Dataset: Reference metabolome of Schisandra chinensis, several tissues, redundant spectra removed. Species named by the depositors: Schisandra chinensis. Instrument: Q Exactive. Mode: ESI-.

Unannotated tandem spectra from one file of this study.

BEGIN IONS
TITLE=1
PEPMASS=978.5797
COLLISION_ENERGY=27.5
69.8934 15
74.8770 17
143.1877 17
217.8080 16
232.9138 16
277.2172 100
280.2001 16
397.1367 27
462.4062 16
472.9387 18
926.6947 22
END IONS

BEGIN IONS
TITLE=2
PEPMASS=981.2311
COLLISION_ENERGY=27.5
227.0351 32
255.0300 56
256.0357 6
284.0327 80
285.0394 17
417.0835 9
563.1407 100
564.1432 12
END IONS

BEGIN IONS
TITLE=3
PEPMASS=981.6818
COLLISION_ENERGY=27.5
425.3430 37
426.3499 4
451.3195 6
461.3323 3
469.3328 100
470.3349 16
489.2990 5
491.3133 5
511.3448 5
840.5159 4
END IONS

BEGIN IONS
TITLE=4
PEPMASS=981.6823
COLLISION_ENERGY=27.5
425.3430 6
451.3210 12
469.3327 100
470.3376 12
511.3444 14
END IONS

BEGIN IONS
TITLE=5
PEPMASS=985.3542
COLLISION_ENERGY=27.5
79.9574 62
95.9524 17
96.9602 30
110.9759 15
141.9579 8
425.1279 100
426.1312 10
END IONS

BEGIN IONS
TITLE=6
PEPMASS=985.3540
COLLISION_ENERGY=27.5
79.9574 56
95.9524 14
96.9602 26
110.9759 20
141.9579 9
425.1280 100
426.1309 10
END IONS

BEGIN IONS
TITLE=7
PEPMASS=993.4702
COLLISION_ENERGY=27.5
73.0295 8
99.0450 3
161.0974 3
215.0714 7
217.0875 4
337.1429 4
377.1756 4
383.1500 20
395.1868 8
439.1752 3
457.1870 80
458.1897 8
473.1819 3
513.2147 11
531.2232 15
575.2135 100
576.2173 13
END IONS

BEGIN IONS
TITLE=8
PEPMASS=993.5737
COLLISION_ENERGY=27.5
139.0766 100
395.2584 5
439.2480 4
453.3012 96
454.3050 10
497.2924 7
END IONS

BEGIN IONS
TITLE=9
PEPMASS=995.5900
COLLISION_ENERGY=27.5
381.2804 5
425.2702 12
443.2814 4
465.3020 5
483.3120 13
501.3227 100
502.3261 13
END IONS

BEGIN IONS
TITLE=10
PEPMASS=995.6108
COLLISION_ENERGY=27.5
138.0688 6
379.2643 9
437.3062 100
438.3094 13
END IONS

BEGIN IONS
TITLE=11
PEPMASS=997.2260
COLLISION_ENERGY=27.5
227.0351 47
255.0300 76
256.0355 10
284.0327 100
285.0394 26
447.0934 49
448.0958 5
549.1251 94
550.1285 12
END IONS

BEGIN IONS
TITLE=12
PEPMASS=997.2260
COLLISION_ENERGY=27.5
227.0351 47
255.0300 76
256.0355 10
284.0327 100
285.0394 26
447.0934 49
448.0958 5
549.1251 94
550.1285 12
END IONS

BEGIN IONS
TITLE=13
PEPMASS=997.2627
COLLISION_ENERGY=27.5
69.0039 14
107.0142 5
151.0038 10
152.0117 6
178.9987 5
225.0560 4
227.0351 11
255.0299 14
259.0591 3
269.0456 100
270.0494 7
284.0327 18
285.0393 4
417.0831 12
447.0942 3
549.1241 7
579.1723 54
580.1782 6
END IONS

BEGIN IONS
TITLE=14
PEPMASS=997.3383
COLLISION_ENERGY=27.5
85.0296 5
109.0295 3
109.0660 8
137.0610 3
139.0766 5
151.0038 9
178.9986 4
179.1076 5
243.0299 5
255.0300 13
271.0249 25
273.1134 3
300.0277 46
301.0352 37
447.0935 69
448.0967 7
549.2343 100
550.2376 14
END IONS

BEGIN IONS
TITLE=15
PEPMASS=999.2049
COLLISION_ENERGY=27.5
151.0038 4
178.9988 4
243.0296 8
255.0299 21
271.0249 45
272.0289 5
300.0276 85
301.0328 10
433.0780 4
565.1200 100
566.1234 13
END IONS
